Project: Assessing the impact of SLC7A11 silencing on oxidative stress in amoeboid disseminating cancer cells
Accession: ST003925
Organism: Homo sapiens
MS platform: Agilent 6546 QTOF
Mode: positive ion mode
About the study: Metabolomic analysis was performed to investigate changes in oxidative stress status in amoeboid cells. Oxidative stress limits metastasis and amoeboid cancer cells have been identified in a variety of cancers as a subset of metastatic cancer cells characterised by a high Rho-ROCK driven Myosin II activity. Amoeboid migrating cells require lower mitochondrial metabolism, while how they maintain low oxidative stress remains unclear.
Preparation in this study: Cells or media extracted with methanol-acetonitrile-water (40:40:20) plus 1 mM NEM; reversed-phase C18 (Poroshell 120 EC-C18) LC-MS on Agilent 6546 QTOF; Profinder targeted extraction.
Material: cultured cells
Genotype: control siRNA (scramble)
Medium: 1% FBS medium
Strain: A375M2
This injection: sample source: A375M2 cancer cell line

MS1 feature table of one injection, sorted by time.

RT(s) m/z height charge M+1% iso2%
1056 391.297 2.6e3 - - -
1057 293.206 2.8e3 - - -
1057 377.229 2.8e3 - - -
1058 357.146 3.0e3 - - -
1058 353.228 2.8e3 - - -
1059 429.255 3.9e3 - - -
1059 313.312 3.1e3 - - -
1060 647.388 6.2e3 1 56 -
1060 179.070 4.7e3 - - -
1060 787.510 2.7e3 - - -
1061 532.436 6.9e3 - - -
1061 229.121 3.9e3 - - -
1061 1084.786 3.7e3 - - -
1061 944.684 3.5e3 - - -
1061 353.191 3.4e3 - - -
1061 379.243 3.1e3 - - -
1061 187.111 3.1e3 - - -
1061 258.130 3.0e3 - - -
1061 1083.795 2.8e3 - - -
1061 275.172 2.6e3 - - -
1062 330.335 6.3e3 - - -
1062 321.166 3.7e3 - - -
1062 583.322 3.1e3 - - -
1062 647.401 2.9e3 - - -
1062 369.224 2.7e3 - - -
1063 179.142 5.9e3 - - -
1063 533.407 5.0e3 - - -
1063 595.282 4.8e3 - - -
1063 1067.796 3.9e3 - - -
1063 281.295 2.9e3 - - -
1063 109.100 2.8e3 - - -
1064 314.283 6.3e3 - - -
1064 333.179 4.0e3 - - -
1064 617.264 3.7e3 - - -
1064 505.337 3.3e3 - - -
1065 783.567 5.6e3 - - -
1065 362.239 3.5e3 - - -
1065 929.680 3.4e3 - - -
1065 406.201 3.3e3 - - -
1065 650.418 3.2e3 - - -
1065 287.096 2.9e3 - - -
1065 392.241 2.9e3 - - -
1066 347.145 4.2e3 - - -
1066 481.262 3.7e3 - - -
1066 570.383 3.4e3 - - -
1066 679.456 3.1e3 - - -
1066 569.313 3.1e3 - - -
1066 456.214 2.8e3 - - -
1066 393.297 2.7e3 - - -
1067 286.309 4.1e3 - - -
1067 809.586 3.8e3 - - -
1067 555.180 3.4e3 - - -
1067 945.661 3.3e3 - - -
1067 613.338 2.9e3 - - -
1067 713.283 2.6e3 - - -
1068 288.252 6.8e3 - - -
1068 415.285 5.8e3 - - -
1068 265.178 5.5e3 - - -
1068 705.430 4.1e3 - - -
1068 700.509 3.5e3 - - -
1068 546.345 2.8e3 - - -
1069 310.200 6.8e3 - - -
1069 685.433 3.0e3 - - -
1069 435.233 3.0e3 - - -
1070 1068.791 4.9e3 - - -
1070 417.281 4.3e3 - - -
1070 108.044 3.0e3 - - -
1070 429.268 2.8e3 - - -
1070 176.142 2.6e3 - - -
1071 241.177 3.8e3 - - -
1071 451.264 2.7e3 - - -
1071 221.189 2.7e3 - - -
1071 341.351 2.6e3 - - -
1072 373.255 3.5e3 - - -
1072 783.579 3.5e3 - - -
1072 524.369 3.5e3 - - -
1072 231.137 2.7e3 - - -
1073 415.300 3.9e3 - - -
1073 422.853 3.5e3 - - -
1073 809.593 3.4e3 - - -
1074 395.256 4.2e3 - - -
1074 377.227 3.0e3 - - -
1074 118.068 2.6e3 - - -
1075 496.292 4.6e3 - - -
1075 135.116 3.5e3 - - -
1075 401.286 2.9e3 - - -
1076 430.387 4.5e3 - - -
1076 572.369 2.8e3 - - -
1076 335.174 2.7e3 - - -
1077 429.259 5.0e3 - - -
1077 576.466 3.0e3 - - -
1077 945.682 2.8e3 - - -
1077 469.310 2.7e3 - - -
1078 369.260 6.4e3 - - -
1078 399.271 2.8e3 - - -
1078 650.422 2.7e3 - - -
1078 259.166 2.7e3 - - -
1078 312.326 2.6e3 - - -
1079 469.314 3.6e3 - - -
1079 1084.788 3.4e3 - - -
